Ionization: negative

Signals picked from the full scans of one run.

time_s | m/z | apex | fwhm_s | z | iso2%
795 | 178.842 | 1.4e1 | 14 | - | -
795 | 176.892 | 9.3e0 | 10 | - | -
796 | 146.891 | 2.9e1 | 33 | - | -
796 | 143.896 | 1.4e1 | 11 | - | -
796 | 308.756 | 9.1e0 | 6 | - | -
797 | 176.852 | 2.4e1 | 12 | - | -
797 | 104.925 | 1.2e1 | 8 | - | -
798 | 241.853 | 6.8e0 | 16 | - | -
798 | 124.962 | 6.1e0 | 8 | - | -
800 | 158.884 | 3.2e1 | 10 | - | -
800 | 201.888 | 3.0e1 | 9 | - | -
800 | 167.966 | 9.1e0 | 30 | - | -
800 | 310.784 | 6.1e0 | 9 | - | -
801 | 198.889 | 2.1e1 | 16 | - | -
801 | 310.169 | 1.3e1 | 8 | - | -
802 | 319.740 | 1.0e1 | 13 | - | -
802 | 314.742 | 7.1e0 | 12 | - | -
803 | 144.887 | 2.5e1 | 28 | - | -
804 | 148.897 | 1.4e1 | 29 | - | -
804 | 362.736 | 1.2e1 | 8 | - | -
804 | 593.127 | 1.2e1 | 8 | - | -
804 | 189.844 | 9.1e0 | 18 | - | -
805 | 638.673 | 1.0e1 | 8 | - | -
805 | 243.855 | 1.0e1 | 8 | - | -
805 | 318.747 | 1.0e1 | 8 | - | -
805 | 713.163 | 9.1e0 | 11 | - | -
805 | 125.924 | 8.1e0 | 6 | - | -
806 | 264.892 | 9.1e0 | 6 | - | -
807 | 201.883 | 2.6e1 | 36 | - | -
807 | 342.846 | 2.3e1 | 12 | - | -
807 | 270.858 | 1.6e1 | 8 | - | -
807 | 190.880 | 1.6e1 | 7 | - | -
807 | 146.918 | 1.4e1 | 8 | - | -
807 | 298.862 | 8.3e0 | 10 | - | -
807 | 181.888 | 7.1e0 | 6 | - | -
808 | 311.158 | 2.0e1 | 14 | - | -
808 | 206.869 | 1.3e1 | 19 | - | -
808 | 306.768 | 1.2e1 | 7 | - | -
808 | 677.548 | 5.1e0 | 8 | - | -
809 | 488.769 | 1.3e1 | 14 | - | -
810 | 242.892 | 9.1e0 | 6 | - | -
810 | 459.761 | 7.1e0 | 4 | - | -
810 | 514.644 | 4.6e0 | 8 | - | -
811 | 427.783 | 7.1e0 | 7 | - | -
811 | 622.588 | 5.1e0 | 10 | - | -
812 | 342.840 | 2.3e1 | 6 | - | -
812 | 713.153 | 9.1e0 | 9 | - | -
813 | 238.861 | 1.3e1 | 9 | - | -
813 | 320.746 | 1.2e1 | 7 | - | -
814 | 101.928 | 1.3e1 | 7 | - | -
814 | 187.879 | 1.0e1 | 13 | - | -
815 | 176.853 | 2.3e1 | 22 | - | -
815 | 143.893 | 2.0e1 | 10 | - | -
815 | 167.965 | 9.1e0 | 7 | - | -
815 | 165.894 | 6.1e0 | 10 | - | -
816 | 178.845 | 1.1e1 | 8 | - | -
818 | 174.858 | 3.5e1 | 47 | - | -
818 | 244.846 | 1.7e1 | 9 | - | -
819 | 146.893 | 2.2e1 | 9 | - | -
819 | 593.148 | 1.5e1 | 12 | - | -
819 | 564.704 | 1.1e1 | 6 | - | -
820 | 163.882 | 1.3e1 | 6 | - | -
820 | 180.855 | 7.7e0 | 9 | - | -
821 | 158.883 | 3.1e1 | 15 | - | -
821 | 198.893 | 1.8e1 | 14 | - | -
821 | 140.895 | 1.6e1 | 5 | - | -
822 | 344.832 | 2.6e1 | 11 | - | -
822 | 311.157 | 1.9e1 | 6 | - | -
822 | 777.506 | 6.1e0 | 8 | - | -
823 | 101.964 | 2.3e1 | 36 | - | -
823 | 258.820 | 1.5e1 | 8 | - | -
823 | 486.268 | 9.1e0 | 8 | - | -
823 | 138.886 | 6.7e0 | 11 | - | -
823 | 662.639 | 6.1e0 | 9 | - | -
823 | 237.856 | 6.1e0 | 13 | - | -
825 | 127.925 | 9.1e0 | 8 | - | -
826 | 144.891 | 2.2e1 | 11 | - | -
826 | 316.847 | 1.3e1 | 7 | - | -
826 | 488.774 | 9.1e0 | 8 | - | -
826 | 766.533 | 5.1e0 | 6 | - | -
827 | 201.882 | 3.1e1 | 13 | - | -
827 | 429.776 | 1.7e1 | 9 | - | -
827 | 260.858 | 6.4e0 | 8 | - | -
828 | 485.270 | 2.2e1 | 14 | - | -
828 | 143.895 | 1.4e1 | 10 | - | -
830 | 254.830 | 9.1e0 | 9 | - | -
831 | 637.149 | 1.1e1 | 8 | - | -
832 | 118.922 | 2.4e1 | 32 | - | -
832 | 101.929 | 1.0e1 | 9 | - | -
832 | 123.966 | 8.6e0 | 4 | - | -
833 | 242.897 | 1.4e1 | 9 | - | -
833 | 264.899 | 1.0e1 | 15 | - | -
833 | 325.176 | 8.4e0 | 6 | - | -
833 | 178.939 | 6.8e0 | 10 | - | -
833 | 278.862 | 6.1e0 | 12 | - | -
834 | 344.839 | 2.1e1 | 23 | - | -
834 | 190.879 | 9.1e0 | 7 | - | -
834 | 192.926 | 5.1e0 | 8 | - | -
835 | 160.928 | 1.5e1 | 18 | - | -
835 | 583.101 | 7.1e0 | 7 | - | -
835 | 120.887 | 6.1e0 | 9 | - | -
836 | 146.892 | 1.8e1 | 20 | - | -
836 | 638.705 | 8.8e0 | 7 | - | -
837 | 101.926 | 1.2e1 | 10 | - | -
837 | 113.923 | 8.6e0 | 30 | - | -
837 | 189.842 | 8.1e0 | 10 | - | -
837 | 191.845 | 6.1e0 | 14 | - | -
838 | 134.885 | 1.2e1 | 16 | - | -
839 | 134.889 | 2.4e1 | 28 | - | -
839 | 198.891 | 2.0e1 | 18 | - | -
839 | 240.852 | 1.9e1 | 8 | - | -
839 | 653.233 | 1.2e1 | 8 | - | -
839 | 459.753 | 8.1e0 | 9 | - | -
840 | 148.900 | 1.4e1 | 15 | - | -
840 | 486.274 | 9.1e0 | 17 | - | -
840 | 847.456 | 9.1e0 | 7 | - | -
840 | 163.882 | 9.1e0 | 15 | - | -
841 | 201.885 | 2.4e1 | 6 | - | -
841 | 174.889 | 1.3e1 | 11 | - | -
841 | 123.963 | 9.1e0 | 9 | - | -
843 | 182.931 | 1.2e1 | 29 | - | -
843 | 114.933 | 1.1e1 | 9 | - | -
843 | 242.893 | 9.8e0 | 10 | - | -
843 | 848.480 | 8.1e0 | 9 | - | -
843 | 268.774 | 6.3e0 | 8 | - | -
843 | 165.896 | 6.1e0 | 8 | - | -
844 | 143.893 | 1.5e1 | 5 | - | -
845 | 146.890 | 2.1e1 | 6 | - | -
845 | 113.920 | 7.9e0 | 14 | - | -
845 | 138.886 | 6.9e0 | 13 | - | -
845 | 568.696 | 6.1e0 | 5 | - | -
846 | 144.887 | 2.7e1 | 11 | - | -
846 | 346.819 | 1.5e1 | 9 | - | -
846 | 314.848 | 1.2e1 | 6 | - | -
846 | 654.225 | 6.1e0 | 9 | - | -
847 | 488.774 | 1.1e1 | 14 | - | -
847 | 101.931 | 1.1e1 | 11 | - | -
847 | 265.138 | 9.1e0 | 15 | - | -
847 | 581.100 | 7.1e0 | 10 | - | -
848 | 490.761 | 1.7e1 | 19 | - | -
848 | 566.690 | 1.0e1 | 9 | - | -
849 | 104.927 | 8.1e0 | 15 | - | -
849 | 189.843 | 7.1e0 | 11 | - | -
850 | 244.849 | 1.9e1 | 9 | - | -
850 | 252.849 | 7.1e0 | 11 | - | -
850 | 178.935 | 7.1e0 | 7 | - | -
851 | 340.850 | 2.3e1 | 8 | - | -
851 | 713.156 | 1.7e1 | 15 | - | -
851 | 238.861 | 1.7e1 | 13 | - | -
851 | 178.840 | 1.0e1 | 6 | - | -
851 | 716.587 | 6.1e0 | 10 | - | -
851 | 163.851 | 4.1e0 | 6 | - | -
853 | 182.935 | 1.3e1 | 11 | - | -
853 | 206.871 | 1.3e1 | 7 | - | -
854 | 146.896 | 2.4e1 | 12 | - | -
854 | 270.859 | 1.4e1 | 7 | - | -
854 | 167.965 | 1.3e1 | 8 | - | -
854 | 184.888 | 1.2e1 | 18 | - | -
855 | 340.842 | 2.2e1 | 11 | - | -
855 | 101.938 | 1.4e1 | 7 | - | -
856 | 180.933 | 2.1e1 | 22 | - | -
856 | 241.855 | 8.8e0 | 5 | - | -
856 | 127.926 | 7.7e0 | 7 | - | -
857 | 160.931 | 1.7e1 | 11 | - | -
857 | 140.895 | 1.3e1 | 9 | - | -
858 | 202.884 | 3.3e1 | 31 | - | -
858 | 104.920 | 8.1e0 | 8 | - | -
858 | 261.804 | 8.1e0 | 8 | - | -
859 | 174.858 | 3.0e1 | 11 | - | -
859 | 134.892 | 2.0e1 | 6 | - | -
859 | 260.802 | 1.2e1 | 4 | - | -
860 | 201.882 | 2.7e1 | 22 | - | -
860 | 174.888 | 1.5e1 | 7 | - | -
861 | 593.136 | 1.9e1 | 21 | - | -
861 | 262.808 | 1.4e1 | 16 | - | -
862 | 201.884 | 2.8e1 | 49 | - | -
863 | 238.856 | 1.3e1 | 11 | - | -
863 | 137.003 | 9.5e0 | 22 | - | -
863 | 488.763 | 9.1e0 | 9 | - | -
865 | 144.887 | 1.7e1 | 7 | - | -
865 | 178.839 | 1.6e1 | 8 | - | -
866 | 174.854 | 2.0e1 | 7 | - | -
866 | 241.847 | 1.3e1 | 14 | - | -
866 | 127.922 | 1.1e1 | 7 | - | -
867 | 353.189 | 2.7e1 | 7 | - | -
867 | 143.892 | 1.6e1 | 22 | - | -
867 | 114.932 | 1.2e1 | 11 | - | -
868 | 144.917 | 1.9e1 | 54 | - | -
868 | 683.454 | 1.5e1 | 11 | - | -
869 | 199.846 | 1.4e1 | 15 | - | -
869 | 145.965 | 5.1e0 | 6 | - | -
870 | 114.927 | 1.0e1 | 7 | - | -
870 | 102.964 | 9.8e0 | 8 | - | -
871 | 262.811 | 1.2e1 | 6 | - | -
871 | 204.875 | 7.6e0 | 5 | - | -
872 | 683.440 | 1.5e1 | 7 | - | -
872 | 104.925 | 7.1e0 | 18 | - | -
874 | 240.857 | 2.8e1 | 10 | - | -
874 | 118.921 | 2.0e1 | 13 | - | -
874 | 142.886 | 1.5e1 | 8 | - | -
875 | 101.929 | 1.9e1 | 16 | - | -
876 | 174.857 | 2.7e1 | 29 | - | -
877 | 182.928 | 1.8e1 | 11 | - | -
877 | 409.235 | 1.6e1 | 6 | - | -
877 | 261.806 | 1.1e1 | 6 | - | -
877 | 129.922 | 6.7e0 | 11 | - | -
878 | 340.844 | 1.4e1 | 15 | - | -
880 | 158.886 | 3.3e1 | 24 | - | -
880 | 184.888 | 1.2e1 | 8 | - | -
881 | 144.884 | 2.3e1 | 8 | - | -
881 | 102.962 | 2.1e1 | 23 | - | -
881 | 354.197 | 9.1e0 | 7 | - | -
881 | 278.863 | 7.1e0 | 4 | - | -
882 | 926.209 | 1.0e1 | 13 | - | -
883 | 202.882 | 2.4e1 | 15 | - | -
883 | 655.412 | 1.6e1 | 6 | - | -
883 | 220.853 | 5.4e0 | 9 | - | -
884 | 593.138 | 1.8e1 | 8 | - | -
884 | 713.170 | 1.6e1 | 12 | - | -
885 | 340.854 | 1.6e1 | 9 | - | -
885 | 262.807 | 1.6e1 | 9 | - | -
885 | 488.756 | 6.1e0 | 7 | - | -
888 | 146.891 | 2.5e1 | 20 | - | -
888 | 167.964 | 1.3e1 | 29 | - | -
889 | 182.930 | 2.2e1 | 18 | - | -
889 | 181.885 | 1.5e1 | 11 | - | -
889 | 114.931 | 1.4e1 | 8 | - | -
891 | 117.922 | 3.3e1 | 116 | - | -
891 | 304.770 | 1.1e1 | 6 | - | -
891 | 196.896 | 1.0e1 | 7 | - | -
892 | 485.259 | 2.7e1 | 11 | - | -
892 | 241.853 | 2.4e1 | 18 | - | -
892 | 832.461 | 1.3e1 | 16 | - | -
894 | 161.885 | 3.2e1 | 10 | - | -
895 | 144.918 | 2.9e1 | 30 | - | -
895 | 925.210 | 2.5e1 | 11 | - | -
895 | 136.887 | 1.6e1 | 16 | - | -
896 | 234.863 | 2.2e1 | 8 | - | -
896 | 593.153 | 2.0e1 | 10 | - | -
896 | 143.894 | 1.7e1 | 10 | - | -
897 | 238.860 | 3.0e1 | 10 | - | -
897 | 320.762 | 2.1e1 | 9 | - | -
897 | 190.873 | 1.7e1 | 8 | - | -
897 | 202.880 | 1.1e1 | 15 | - | -
898 | 246.849 | 2.5e1 | 15 | - | -
898 | 237.865 | 1.8e1 | 6 | - | -
898 | 178.835 | 1.6e1 | 8 | - | -
899 | 118.921 | 2.7e1 | 20 | - | -
899 | 243.855 | 2.6e1 | 10 | - | -
899 | 196.890 | 1.6e1 | 20 | - | -
900 | 216.842 | 2.4e1 | 8 | - | -
900 | 259.811 | 2.3e1 | 9 | - | -
901 | 242.895 | 2.6e1 | 22 | - | -
901 | 101.964 | 2.1e1 | 18 | - | -
901 | 714.157 | 2.0e1 | 4 | - | -
902 | 174.857 | 2.8e1 | 19 | - | -
902 | 655.392 | 1.0e1 | 7 | - | -
903 | 325.172 | 3.3e1 | 11 | - | -
903 | 256.814 | 1.9e1 | 6 | - | -
903 | 178.881 | 1.3e1 | 18 | - | -
905 | 244.849 | 3.4e1 | 10 | - | -
905 | 148.893 | 1.7e1 | 10 | - | -
905 | 477.149 | 1.6e1 | 6 | - | -
906 | 146.895 | 3.3e1 | 10 | - | -
906 | 241.852 | 2.3e1 | 16 | - | -
907 | 200.847 | 2.0e1 | 9 | - | -
907 | 125.926 | 2.0e1 | 10 | - | -
907 | 182.933 | 1.9e1 | 6 | - | -
907 | 293.168 | 1.8e1 | 10 | - | -
908 | 118.923 | 3.0e1 | 8 | - | -
908 | 925.195 | 2.7e1 | 17 | - | -
908 | 486.261 | 1.4e1 | 6 | - | -
909 | 113.923 | 2.8e1 | 22 | - | -
909 | 709.453 | 2.1e1 | 7 | - | -
909 | 259.805 | 2.0e1 | 6 | - | -
909 | 125.923 | 1.3e1 | 18 | - | -
910 | 142.887 | 2.1e1 | 8 | - | -
910 | 140.894 | 1.9e1 | 12 | - | -
910 | 637.144 | 1.2e1 | 6 | - | -
911 | 244.856 | 3.4e1 | 8 | - | -
911 | 180.847 | 9.1e0 | 7 | - | -
912 | 240.900 | 1.6e1 | 7 | - | -
913 | 260.806 | 3.0e1 | 7 | - | -
913 | 322.771 | 1.9e1 | 6 | - | -
913 | 102.929 | 1.6e1 | 21 | - | -
914 | 237.859 | 2.2e1 | 5 | - | -
914 | 239.861 | 2.2e1 | 20 | - | -
914 | 320.761 | 1.4e1 | 7 | - | -
915 | 244.852 | 3.4e1 | 10 | - | -
915 | 714.163 | 2.2e1 | 11 | - | -
916 | 144.886 | 3.2e1 | 21 | - | -
916 | 126.900 | 2.2e1 | 6 | - | -
916 | 278.981 | 1.8e1 | 11 | - | -
917 | 118.921 | 2.9e1 | 5 | - | -
917 | 178.841 | 1.6e1 | 20 | - | -
918 | 477.137 | 2.8e1 | 8 | - | -
918 | 684.447 | 1.4e1 | 7 | - | -
918 | 101.962 | 9.0e0 | 4 | - | -
919 | 143.891 | 2.0e1 | 15 | - | -
919 | 714.151 | 1.9e1 | 8 | - | -
919 | 192.882 | 9.1e0 | 7 | - | -
920 | 925.177 | 3.4e1 | 10 | - | -
920 | 125.921 | 1.4e1 | 6 | - | -
921 | 140.897 | 1.9e1 | 9 | - | -
921 | 222.853 | 1.2e1 | 7 | - | -
922 | 325.171 | 3.2e1 | 66 | - | -
922 | 190.880 | 2.4e1 | 28 | - | -
922 | 169.870 | 2.2e1 | 26 | - | -
922 | 187.881 | 1.1e1 | 6 | - | -
923 | 237.864 | 2.7e1 | 15 | - | -
923 | 184.882 | 1.5e1 | 7 | - | -
923 | 258.802 | 1.5e1 | 6 | - | -
924 | 246.860 | 1.1e1 | 5 | - | -
925 | 293.173 | 1.8e1 | 8 | - | -
925 | 101.964 | 1.7e1 | 8 | - | -
925 | 145.893 | 1.3e1 | 6 | - | -
926 | 118.921 | 3.1e1 | 11 | - | -
926 | 176.843 | 1.7e1 | 9 | - | -
926 | 222.848 | 1.7e1 | 15 | - | -
926 | 148.896 | 1.6e1 | 32 | - | -
927 | 683.436 | 3.5e1 | 7 | - | -
927 | 262.808 | 2.6e1 | 18 | - | -
927 | 140.893 | 2.0e1 | 18 | - | -
927 | 261.807 | 2.0e1 | 6 | - | -
927 | 171.874 | 1.3e1 | 11 | - | -
928 | 714.163 | 3.1e1 | 14 | - | -
930 | 485.260 | 3.1e1 | 7 | - | -
932 | 244.853 | 1.8e1 | 14 | - | -
932 | 316.785 | 1.5e1 | 8 | - | -
932 | 476.148 | 1.4e1 | 14 | - | -
933 | 219.969 | 1.6e1 | 7 | - | -
933 | 125.923 | 1.5e1 | 11 | - | -
933 | 158.932 | 1.5e1 | 14 | - | -
934 | 683.444 | 2.9e1 | 10 | - | -
934 | 169.872 | 2.7e1 | 15 | - | -
934 | 102.934 | 1.6e1 | 10 | - | -
935 | 176.847 | 2.5e1 | 10 | - | -
936 | 199.844 | 3.0e1 | 43 | - | -
936 | 234.862 | 2.8e1 | 29 | - | -
936 | 261.805 | 1.7e1 | 7 | - | -
936 | 425.081 | 1.2e1 | 7 | - | -
937 | 114.930 | 2.9e1 | 32 | - | -
937 | 234.867 | 2.2e1 | 9 | - | -
937 | 144.919 | 1.5e1 | 9 | - | -
938 | 146.890 | 2.8e1 | 7 | - | -
938 | 340.782 | 1.3e1 | 19 | - | -
939 | 475.139 | 1.4e1 | 7 | - | -
939 | 219.978 | 1.3e1 | 9 | - | -
940 | 142.886 | 2.6e1 | 18 | - | -
940 | 182.981 | 1.8e1 | 8 | - | -
943 | 200.889 | 2.0e1 | 10 | - | -
944 | 146.893 | 2.2e1 | 11 | - | -
944 | 684.447 | 1.6e1 | 16 | - | -
945 | 123.897 | 9.1e0 | 7 | - | -
946 | 683.431 | 3.2e1 | 11 | - | -
946 | 789.185 | 2.1e1 | 26 | 1 | -
946 | 1003.238 | 9.1e0 | 10 | - | -
946 | 478.975 | 7.1e0 | 8 | - | -
947 | 144.884 | 3.4e1 | 8 | - | -
947 | 143.893 | 1.9e1 | 38 | - | -
947 | 142.881 | 1.7e1 | 10 | - | -
947 | 258.809 | 1.3e1 | 11 | - | -
948 | 159.884 | 3.4e1 | 11 | - | -
948 | 132.919 | 1.7e1 | 18 | - | -
948 | 270.770 | 1.5e1 | 9 | - | -
949 | 657.393 | 1.3e1 | 13 | - | -
949 | 208.813 | 9.7e0 | 9 | - | -
950 | 714.155 | 3.3e1 | 13 | - | -
951 | 593.138 | 3.2e1 | 20 | 1 | -
951 | 322.783 | 1.1e1 | 15 | - | -
951 | 425.085 | 1.1e1 | 8 | - | -
952 | 118.923 | 3.3e1 | 40 | - | -
952 | 1001.227 | 1.9e1 | 15 | - | -
952 | 198.893 | 1.8e1 | 11 | - | -
952 | 169.983 | 1.1e1 | 12 | - | -
953 | 240.860 | 2.8e1 | 18 | - | -
953 | 218.818 | 2.4e1 | 12 | - | -
953 | 196.896 | 1.2e1 | 17 | - | -
953 | 613.361 | 1.1e1 | 6 | - | -
953 | 219.817 | 9.1e0 | 11 | - | -
955 | 125.924 | 1.9e1 | 14 | - | -
955 | 102.930 | 1.7e1 | 16 | - | -
955 | 425.085 | 1.1e1 | 8 | - | -
955 | 101.964 | 9.8e0 | 10 | - | -
956 | 499.342 | 2.2e1 | 8 | - | -
956 | 160.929 | 1.4e1 | 10 | - | -
957 | 501.120 | 1.6e1 | 14 | - | -
958 | 637.120 | 2.2e1 | 7 | - | -
960 | 691.505 | 1.6e1 | 13 | - | -
961 | 238.863 | 2.0e1 | 8 | - | -
961 | 259.804 | 1.8e1 | 9 | - | -
961 | 236.811 | 1.6e1 | 6 | - | -
961 | 169.978 | 1.0e1 | 10 | - | -
962 | 593.132 | 2.6e1 | 18 | - | -
962 | 691.521 | 2.1e1 | 6 | - | -
963 | 805.602 | 3.6e1 | 20 | - | -
963 | 116.184 | 1.7e1 | 20 | - | -
963 | 142.883 | 1.7e1 | 11 | - | -
963 | 237.864 | 1.5e1 | 14 | - | -
963 | 318.772 | 1.2e1 | 12 | - | -
